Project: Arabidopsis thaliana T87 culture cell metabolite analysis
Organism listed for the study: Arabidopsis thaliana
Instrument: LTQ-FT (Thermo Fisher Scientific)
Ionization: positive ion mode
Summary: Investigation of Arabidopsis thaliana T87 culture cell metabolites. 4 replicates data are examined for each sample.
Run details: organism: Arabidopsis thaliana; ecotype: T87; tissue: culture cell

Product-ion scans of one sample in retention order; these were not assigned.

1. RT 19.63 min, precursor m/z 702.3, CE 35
        MZ    rel_int
=====================
     219.1        100
     236.8         30
     522.5         12

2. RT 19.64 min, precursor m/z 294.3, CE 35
        MZ    rel_int
=====================
     249.0        100
     166.1         20
     250.1         11
     120.1          4

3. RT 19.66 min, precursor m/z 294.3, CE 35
        MZ    rel_int
=====================
     249.1        100
     166.1         30
     250.1         10
     120.0          7

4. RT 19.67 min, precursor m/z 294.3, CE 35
        MZ    rel_int
=====================
     249.1        100
     166.1         40
     250.2         13
     120.0          8

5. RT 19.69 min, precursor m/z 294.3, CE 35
        MZ    rel_int
=====================
     249.0        100
     166.1         54
     120.0         14
     250.1         13

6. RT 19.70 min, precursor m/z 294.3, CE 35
        MZ    rel_int
=====================
     249.0        100
     166.1         73
     120.1         19
     250.1         11
     278.0          6

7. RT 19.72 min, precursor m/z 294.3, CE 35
        MZ    rel_int
=====================
     249.1        100
     166.1         90
     120.1         22
     250.2         13
     278.1          8

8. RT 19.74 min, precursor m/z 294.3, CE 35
        MZ    rel_int
=====================
     166.1        100
     249.0         87
     120.1         24
     250.1         11
     278.2          9

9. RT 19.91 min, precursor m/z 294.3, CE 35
        MZ    rel_int
=====================
     249.1        100
     166.1         96
     120.1         24
     250.2         11
     278.0          7

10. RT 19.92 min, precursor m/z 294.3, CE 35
        MZ    rel_int
=====================
     249.0        100
     166.0         77
     120.0         18
     250.2         10
     278.2          5

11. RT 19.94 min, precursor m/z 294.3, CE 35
        MZ    rel_int
=====================
     249.0        100
     166.1         52
     120.1         13
     250.2          9
     278.1          4

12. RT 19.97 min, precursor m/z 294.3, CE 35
        MZ    rel_int
=====================
     249.0        100
     166.1         20
     250.1         10
     120.2          5

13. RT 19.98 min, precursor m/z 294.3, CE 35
        MZ    rel_int
=====================
     249.0        100
     166.2         15
     250.1         10
     120.1          4

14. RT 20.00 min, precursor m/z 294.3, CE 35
        MZ    rel_int
=====================
     249.1        100
     166.1         13
     250.1         12

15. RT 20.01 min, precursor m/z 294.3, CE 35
        MZ    rel_int
=====================
     249.1        100
     250.1         10
     166.0          9

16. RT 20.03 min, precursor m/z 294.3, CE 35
        MZ    rel_int
=====================
     249.0        100
     250.0          8
     166.1          6

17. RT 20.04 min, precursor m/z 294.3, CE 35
        MZ    rel_int
=====================
     249.1        100
     250.1         10
     166.1          5

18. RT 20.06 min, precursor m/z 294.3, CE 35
        MZ    rel_int
=====================
     249.1        100
     250.2         10

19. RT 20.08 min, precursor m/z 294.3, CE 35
        MZ    rel_int
=====================
     249.0        100
     250.1         10

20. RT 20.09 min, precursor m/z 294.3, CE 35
        MZ    rel_int
=====================
     249.1        100
     250.0         11

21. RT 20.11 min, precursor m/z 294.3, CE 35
        MZ    rel_int
=====================
     249.0        100
     250.0         10

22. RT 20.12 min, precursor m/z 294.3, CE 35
        MZ    rel_int
=====================
     249.1        100
     250.1         12

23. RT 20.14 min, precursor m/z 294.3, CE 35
        MZ    rel_int
=====================
     249.0        100
     250.1         11

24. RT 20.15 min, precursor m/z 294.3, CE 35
        MZ    rel_int
=====================
     249.0        100
     250.2         11

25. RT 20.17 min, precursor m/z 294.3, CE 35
        MZ    rel_int
=====================
     249.0        100
     250.0          9

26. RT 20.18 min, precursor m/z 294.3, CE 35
        MZ    rel_int
=====================
     249.0        100
     250.0         10

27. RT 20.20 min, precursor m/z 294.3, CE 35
        MZ    rel_int
=====================
     249.1        100
     250.0          8

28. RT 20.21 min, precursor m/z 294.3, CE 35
        MZ    rel_int
=====================
     249.1        100
     250.1         10

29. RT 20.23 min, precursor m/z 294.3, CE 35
        MZ    rel_int
=====================
     249.0        100
     250.0         10

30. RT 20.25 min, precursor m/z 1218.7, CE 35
        MZ    rel_int
=====================
    1176.4        100
    1143.5         92
    1199.4         78
    1202.2         65
    1177.0         25
    1200.2         21
    1140.3         20
    1132.0         19
     834.9         18
    1189.3         18

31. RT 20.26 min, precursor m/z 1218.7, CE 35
        MZ    rel_int
=====================
    1199.6        100
    1176.3         84
    1143.8         58
    1202.3         53
    1140.4         52
    1177.0         51
    1143.1         40
    1173.6         35
    1192.1         26
    1131.5         23

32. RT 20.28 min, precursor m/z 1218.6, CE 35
        MZ    rel_int
=====================
    1176.6        100
    1143.3         88
    1199.8         80
    1202.1         76
    1197.1         42
    1176.0         35
    1144.1         33
    1199.1         28
    1189.5         28
    1140.4         24

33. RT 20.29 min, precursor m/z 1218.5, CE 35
        MZ    rel_int
=====================
    1143.7        100
    1199.6         58
    1176.6         41
    1173.7         32
     964.1         22
    1201.9         21
    1176.0         20
    1192.2         18
    1197.3         16
     736.0         15

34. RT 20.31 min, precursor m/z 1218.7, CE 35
        MZ    rel_int
=====================
    1143.5        100
    1176.8         86
    1176.1         52
    1202.0         50
    1199.3         45
    1200.0         40
    1131.4         34
    1202.7         24
    1140.6         23
     736.1         22

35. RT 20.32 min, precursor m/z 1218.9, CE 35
        MZ    rel_int
=====================
    1143.4        100
    1176.6         96
    1199.6         91
    1202.0         85
    1175.9         40
    1189.5         35
     964.0         23
    1177.3         22
    1173.5         20
    1191.6         20

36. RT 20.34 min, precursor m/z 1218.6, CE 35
        MZ    rel_int
=====================
    1143.5        100
    1199.7         64
    1176.6         58
    1201.9         36
    1202.7         31
    1191.9         30
     736.2         25
     835.0         19
    1140.2         18
    1197.0         18

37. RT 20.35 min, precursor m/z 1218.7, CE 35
        MZ    rel_int
=====================
    1143.6        100
    1176.3         67
    1199.5         67
    1202.3         66
    1177.1         50
    1200.2         35
    1173.6         33
    1197.4         26
    1140.7         24
    1192.1         22

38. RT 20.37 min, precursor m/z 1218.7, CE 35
        MZ    rel_int
=====================
    1176.5        100
    1202.1         79
    1143.4         73
    1199.3         49
    1200.0         41
    1197.0         21
     963.8         21
    1144.1         20
     835.1         20
    1189.8         19

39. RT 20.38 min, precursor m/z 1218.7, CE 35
        MZ    rel_int
=====================
    1176.6        100
    1199.7         78
    1202.3         56
    1143.5         48
     964.0         33
    1192.4         28
    1201.6         28
    1131.7         21
     835.1         19
    1197.0         19

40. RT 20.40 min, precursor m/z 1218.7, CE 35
        MZ    rel_int
=====================
    1143.6        100
    1176.6         78
    1199.5         73
    1202.1         73
    1200.3         24
    1131.5         22
     963.8         21
     835.2         19
    1202.9         19
    1173.8         17

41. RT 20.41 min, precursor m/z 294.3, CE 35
        MZ    rel_int
=====================
     249.0        100
     250.2         11

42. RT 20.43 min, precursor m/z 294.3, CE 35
        MZ    rel_int
=====================
     249.0        100
     250.0          8

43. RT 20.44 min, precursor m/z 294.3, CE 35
        MZ    rel_int
=====================
     249.0        100
     250.1          8

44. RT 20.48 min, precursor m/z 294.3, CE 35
        MZ    rel_int
=====================
     249.1        100
     250.0         10

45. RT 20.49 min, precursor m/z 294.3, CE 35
        MZ    rel_int
=====================
     249.1        100
     250.1          9

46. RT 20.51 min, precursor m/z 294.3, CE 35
        MZ    rel_int
=====================
     249.0        100
     250.1         12

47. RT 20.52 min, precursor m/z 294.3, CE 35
        MZ    rel_int
=====================
     249.1        100
     250.2          9

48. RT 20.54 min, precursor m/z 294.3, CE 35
        MZ    rel_int
=====================
     249.1        100
     250.1         11

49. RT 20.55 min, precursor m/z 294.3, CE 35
        MZ    rel_int
=====================
     249.1        100
     250.1          9

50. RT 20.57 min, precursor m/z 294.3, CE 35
        MZ    rel_int
=====================
     249.0        100
     250.1         10

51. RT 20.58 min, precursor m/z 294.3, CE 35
        MZ    rel_int
=====================
     249.0        100
     250.1          8

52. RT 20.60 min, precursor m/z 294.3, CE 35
        MZ    rel_int
=====================
     249.0        100
     250.1          9

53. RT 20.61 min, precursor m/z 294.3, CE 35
        MZ    rel_int
=====================
     249.1        100
     250.1         10

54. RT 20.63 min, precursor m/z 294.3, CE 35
        MZ    rel_int
=====================
     249.0        100
     250.1         10

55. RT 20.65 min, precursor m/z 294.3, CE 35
        MZ    rel_int
=====================
     249.1        100
     250.1          8

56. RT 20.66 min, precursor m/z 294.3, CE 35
        MZ    rel_int
=====================
     249.1        100
     250.1         10

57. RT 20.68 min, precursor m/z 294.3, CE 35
        MZ    rel_int
=====================
     249.0        100
     250.1         10

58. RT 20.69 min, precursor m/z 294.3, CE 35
        MZ    rel_int
=====================
     249.1        100
     250.1         10

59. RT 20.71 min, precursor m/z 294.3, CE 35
        MZ    rel_int
=====================
     249.1        100
     250.1          9

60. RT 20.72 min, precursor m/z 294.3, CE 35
        MZ    rel_int
=====================
     249.0        100
     250.0         11

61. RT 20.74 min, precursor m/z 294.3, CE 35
        MZ    rel_int
=====================
     249.1        100
     250.1         10

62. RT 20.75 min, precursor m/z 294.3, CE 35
        MZ    rel_int
=====================
     249.0        100
     250.0         10

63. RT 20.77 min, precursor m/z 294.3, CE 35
        MZ    rel_int
=====================
     249.0        100
     250.0         12

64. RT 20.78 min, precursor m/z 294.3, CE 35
        MZ    rel_int
=====================
     249.0        100
     250.1         10

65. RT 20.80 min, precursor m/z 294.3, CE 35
        MZ    rel_int
=====================
     249.0        100
     250.1          9

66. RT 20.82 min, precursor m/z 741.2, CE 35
        MZ    rel_int
=====================
     433.0        100
     595.0         67
     287.1         58

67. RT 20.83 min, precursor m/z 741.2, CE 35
        MZ    rel_int
=====================
     433.0        100
     594.9         69
     287.2         64

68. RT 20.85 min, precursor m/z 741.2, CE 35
        MZ    rel_int
=====================
     433.1        100
     287.1         70
     594.9         67
     578.9          4

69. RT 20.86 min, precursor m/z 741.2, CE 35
        MZ    rel_int
=====================
     433.0        100
     594.9         66
     287.1         62
     578.8          4

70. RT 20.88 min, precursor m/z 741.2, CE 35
        MZ    rel_int
=====================
     433.0        100
     287.1         67
     595.0         64

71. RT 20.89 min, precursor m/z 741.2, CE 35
        MZ    rel_int
=====================
     432.9        100
     287.1         68
     594.9         66
     578.9          4

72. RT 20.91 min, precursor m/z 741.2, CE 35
        MZ    rel_int
=====================
     433.0        100
     594.9         65
     287.1         65
     579.0          5

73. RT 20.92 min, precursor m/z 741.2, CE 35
        MZ    rel_int
=====================
     433.0        100
     287.1         67
     595.0         67
     578.9          4

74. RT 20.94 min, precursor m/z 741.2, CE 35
        MZ    rel_int
=====================
     433.0        100
     287.1         69
     594.8         68

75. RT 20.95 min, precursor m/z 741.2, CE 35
        MZ    rel_int
=====================
     433.1        100
     594.9         68
     287.0         63

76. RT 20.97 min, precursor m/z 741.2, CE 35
        MZ    rel_int
=====================
     433.0        100
     287.1         62
     594.9         61

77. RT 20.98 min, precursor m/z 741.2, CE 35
        MZ    rel_int
=====================
     433.0        100
     595.0         72
     287.1         65

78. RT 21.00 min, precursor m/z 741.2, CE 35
        MZ    rel_int
=====================
     433.0        100
     595.0         69
     287.1         60
     578.9          5

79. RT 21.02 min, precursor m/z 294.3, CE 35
        MZ    rel_int
=====================
     249.0        100
     250.0         10

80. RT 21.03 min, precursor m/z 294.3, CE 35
        MZ    rel_int
=====================
     249.0        100
     250.1         11

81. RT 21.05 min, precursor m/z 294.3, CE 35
        MZ    rel_int
=====================
     249.1        100
     250.1          8

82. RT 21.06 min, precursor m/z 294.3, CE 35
        MZ    rel_int
=====================
     249.0        100
     250.1          8

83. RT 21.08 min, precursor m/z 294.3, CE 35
        MZ    rel_int
=====================
     249.1        100
     250.1          9

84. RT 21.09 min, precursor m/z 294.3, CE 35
        MZ    rel_int
=====================
     249.0        100
     250.1         10

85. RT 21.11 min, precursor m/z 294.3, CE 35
        MZ    rel_int
=====================
     249.1        100
     250.1          8

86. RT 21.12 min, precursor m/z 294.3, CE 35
        MZ    rel_int
=====================
     249.0        100
     250.2         10

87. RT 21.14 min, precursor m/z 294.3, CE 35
        MZ    rel_int
=====================
     249.0        100
     250.0         11

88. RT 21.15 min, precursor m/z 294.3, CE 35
        MZ    rel_int
=====================
     249.0        100
     250.2         10

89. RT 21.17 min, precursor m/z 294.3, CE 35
        MZ    rel_int
=====================
     249.0        100
     250.0         11

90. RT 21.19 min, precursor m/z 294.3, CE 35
        MZ    rel_int
=====================
     249.1        100
     250.2          8

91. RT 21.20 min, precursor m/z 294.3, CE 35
        MZ    rel_int
=====================
     249.0        100
     250.0          8

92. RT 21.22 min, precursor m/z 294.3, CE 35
        MZ    rel_int
=====================
     249.1        100
     250.1          8

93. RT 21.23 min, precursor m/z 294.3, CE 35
        MZ    rel_int
=====================
     249.1        100
     250.0         11

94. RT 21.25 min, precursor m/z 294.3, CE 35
        MZ    rel_int
=====================
     249.1        100
     250.1         10

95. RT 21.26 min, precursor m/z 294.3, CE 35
        MZ    rel_int
=====================
     249.0        100
     250.1          9

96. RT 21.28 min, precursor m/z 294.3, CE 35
        MZ    rel_int
=====================
     249.0        100
     250.1         10

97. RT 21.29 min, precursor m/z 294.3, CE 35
        MZ    rel_int
=====================
     249.0        100
     250.0         11

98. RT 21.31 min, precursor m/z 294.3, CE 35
        MZ    rel_int
=====================
     249.1        100
     250.2          9

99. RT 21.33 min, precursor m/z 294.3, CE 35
        MZ    rel_int
=====================
     249.0        100
     250.1         11

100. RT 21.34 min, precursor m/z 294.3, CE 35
        MZ    rel_int
=====================
     249.1        100
     250.1         10
